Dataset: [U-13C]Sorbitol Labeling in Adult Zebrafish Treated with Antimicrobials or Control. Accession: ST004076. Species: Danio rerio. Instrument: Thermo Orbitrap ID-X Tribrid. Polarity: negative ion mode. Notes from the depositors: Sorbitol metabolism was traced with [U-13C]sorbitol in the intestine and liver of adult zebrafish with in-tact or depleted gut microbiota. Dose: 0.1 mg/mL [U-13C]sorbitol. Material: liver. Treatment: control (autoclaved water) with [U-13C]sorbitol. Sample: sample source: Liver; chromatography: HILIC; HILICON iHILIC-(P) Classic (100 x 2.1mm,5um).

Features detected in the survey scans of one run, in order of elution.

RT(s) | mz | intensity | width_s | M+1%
77 | 325.238 | 3.3e3 | 4 | -
77 | 99.009 | 3.1e3 | 13 | -
78 | 305.179 | 5.3e4 | 7 | 17
78 | 275.201 | 4.4e4 | 4 | 22
78 | 257.139 | 3.1e4 | 4 | -
78 | 225.149 | 2.0e4 | 5 | -
78 | 315.254 | 1.9e4 | 4 | -
78 | 332.190 | 1.8e4 | 5 | -
78 | 474.221 | 1.7e4 | 5 | -
78 | 561.489 | 1.0e4 | 4 | -
78 | 341.269 | 1.0e4 | 4 | -
78 | 535.473 | 9.1e3 | 5 | -
78 | 403.306 | 7.3e3 | 5 | -
78 | 537.488 | 7.0e3 | 3 | -
78 | 293.248 | 5.9e3 | 4 | -
78 | 401.291 | 5.4e3 | 5 | -
78 | 311.150 | 3.9e3 | 8 | -
78 | 287.186 | 3.8e3 | 10 | -
78 | 241.217 | 1.1e5 | 4 | 15
78 | 499.310 | 1.7e4 | 5 | 29
78 | 265.217 | 1.6e4 | 4 | -
78 | 247.170 | 1.4e4 | 5 | -
78 | 295.227 | 1.2e4 | 6 | -
78 | 297.243 | 1.1e4 | 5 | -
78 | 249.153 | 8.8e3 | 6 | -
78 | 361.259 | 8.5e3 | 3 | -
78 | 373.259 | 5.5e3 | 5 | -
78 | 375.276 | 5.4e3 | 3 | -
78 | 343.227 | 5.3e3 | 4 | -
78 | 511.474 | 4.9e3 | 3 | -
78 | 205.159 | 1.5e4 | 6 | -
78 | 249.186 | 1.1e4 | 5 | -
78 | 606.411 | 1.1e4 | 7 | -
78 | 411.275 | 6.6e3 | 5 | -
78 | 154.063 | 5.8e3 | 5 | -
79 | 473.218 | 5.4e4 | 5 | -
79 | 251.201 | 1.9e4 | 5 | 24
79 | 223.134 | 1.0e4 | 5 | -
79 | 291.160 | 8.6e3 | 4 | -
79 | 918.622 | 5.0e3 | 4 | -
